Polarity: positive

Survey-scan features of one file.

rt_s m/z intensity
813 158.966 3.2e1
813 491.261 8.1e0
813 505.254 4.4e1
813 113.963 2.9e1
813 223.990 2.7e1
814 337.273 3.2e1
814 145.956 2.1e1
814 452.392 7.1e0
815 483.272 3.2e1
815 243.891 3.1e1
815 531.390 6.1e0
815 417.238 1.7e1
815 101.011 1.0e1
816 101.505 1.2e1
816 124.958 8.1e0
816 157.998 7.1e0
817 243.886 3.0e1
817 165.986 1.8e1
817 337.279 4.1e1
817 540.186 1.8e1
817 448.255 1.6e1
817 128.956 1.2e1
818 117.963 1.2e1
818 245.883 1.3e1
819 145.960 2.7e1
819 101.069 1.7e1
820 138.967 6.1e0
820 113.016 3.1e1
820 158.959 2.3e1
821 115.967 3.3e1
821 100.013 2.2e1
821 140.996 3.8e1
821 114.017 1.0e1
822 290.609 2.9e1
822 101.008 1.2e1
822 110.520 6.1e0
822 186.977 3.5e1
822 113.967 2.8e1
822 506.259 1.9e1
822 578.183 1.8e1
822 300.988 1.4e1
822 270.597 1.2e1
823 483.273 4.1e1
823 144.980 1.6e1
823 291.610 1.5e1
823 101.508 1.2e1
823 286.915 1.0e1
823 290.613 2.8e1
823 282.911 1.0e1
824 537.190 3.4e1
824 580.221 1.1e1
824 182.188 9.1e0
824 183.962 5.9e0
824 182.969 4.3e1
824 302.981 3.8e1
824 284.917 1.9e1
824 304.978 1.7e1
824 125.970 1.0e1
824 614.487 9.9e0
824 491.167 7.1e0
824 101.969 6.1e0
825 541.191 3.2e1
825 165.989 2.2e1
825 142.992 2.1e1
825 128.957 9.2e0
825 835.617 8.1e0
825 507.236 6.1e0
826 271.093 1.4e1
826 883.568 9.1e0
826 525.386 8.1e0
826 658.511 8.1e0
827 834.598 1.4e1
827 112.517 3.4e1
827 142.989 2.1e1
827 256.923 1.1e1
828 167.994 7.1e0
829 834.613 1.6e1
829 195.991 9.4e0
829 566.564 6.1e0
830 110.019 4.0e1
830 101.505 1.4e1
831 141.986 3.9e1
831 505.241 2.3e1
831 878.618 7.1e0
832 385.287 1.2e1
832 473.349 9.7e0
832 834.631 9.1e0
832 102.508 6.1e0
833 165.986 3.1e1
833 156.993 1.4e1
833 245.879 1.8e1
833 117.957 1.2e1
834 243.883 4.1e1
834 746.557 1.3e1
834 377.330 1.0e1
834 839.565 5.1e0
834 223.990 2.9e1
834 408.360 1.2e1
835 124.960 6.6e0
835 242.889 5.7e0
835 182.965 4.8e1
835 429.316 1.7e1
835 128.954 9.1e0
835 466.424 7.1e0
836 186.980 3.8e1
836 137.967 1.4e1
836 313.909 1.3e1
836 101.010 1.0e1
836 536.512 7.1e0
837 125.968 1.1e1
838 142.992 1.9e1
838 158.960 1.8e1
838 108.022 5.4e0
838 443.328 1.3e1
838 702.538 1.1e1
838 408.362 9.1e0
839 100.955 9.1e0
839 878.658 8.1e0
839 100.012 2.3e1
839 614.492 1.4e1
839 394.352 6.1e0
840 101.010 1.4e1
840 111.976 1.2e1
840 158.005 6.1e0
840 113.964 3.6e1
840 145.957 2.4e1
840 144.984 1.2e1
841 839.550 8.1e0
842 117.959 1.7e1
842 100.008 1.6e1
842 746.555 1.0e1
843 109.520 1.0e1
843 293.885 9.9e0
843 604.571 6.1e0
844 156.990 1.3e1
844 207.018 6.1e0
844 337.276 2.1e1
844 614.492 9.2e0
845 340.358 8.1e0
845 338.288 7.1e0
845 186.982 4.2e1
845 112.518 3.6e1
845 142.995 2.3e1
845 178.995 1.6e1
845 526.428 1.5e1
845 522.497 8.1e0
845 213.897 6.1e0
846 115.966 3.3e1
846 158.965 3.1e1
846 263.240 1.7e1
846 114.016 1.3e1
847 165.992 2.1e1
847 128.952 1.2e1
847 195.996 8.1e0
847 111.979 6.1e0
848 790.589 1.6e1
848 244.890 1.2e1
848 531.400 8.3e0
848 401.281 6.1e0
848 337.271 1.8e1
849 223.992 3.7e1
849 144.978 1.6e1
849 110.519 1.1e1
849 279.229 4.4e1
849 746.547 1.3e1
850 443.340 1.5e1
850 114.013 1.3e1
850 526.436 1.2e1
851 186.977 3.4e1
851 608.613 7.3e0
852 141.959 4.0e1
852 335.153 2.8e1
852 584.479 5.1e0
853 394.354 8.1e0
853 661.215 1.0e1
854 241.887 3.3e1
854 100.963 1.2e1
854 512.411 6.1e0
854 364.334 1.2e1
855 270.601 1.3e1
855 186.977 3.9e1
855 142.992 2.4e1
856 505.246 3.8e1
856 141.989 3.1e1
856 712.480 2.5e1
856 101.506 1.5e1
856 733.458 4.6e1
856 711.463 4.5e1
856 734.448 2.3e1
857 505.255 4.1e1
857 537.195 2.5e1
857 384.190 2.4e1
857 483.279 2.4e1
857 182.190 1.0e1
857 570.458 1.9e1
857 713.455 8.4e0
858 140.999 4.8e1
858 137.963 1.3e1
858 158.966 2.7e1
858 313.902 1.7e1
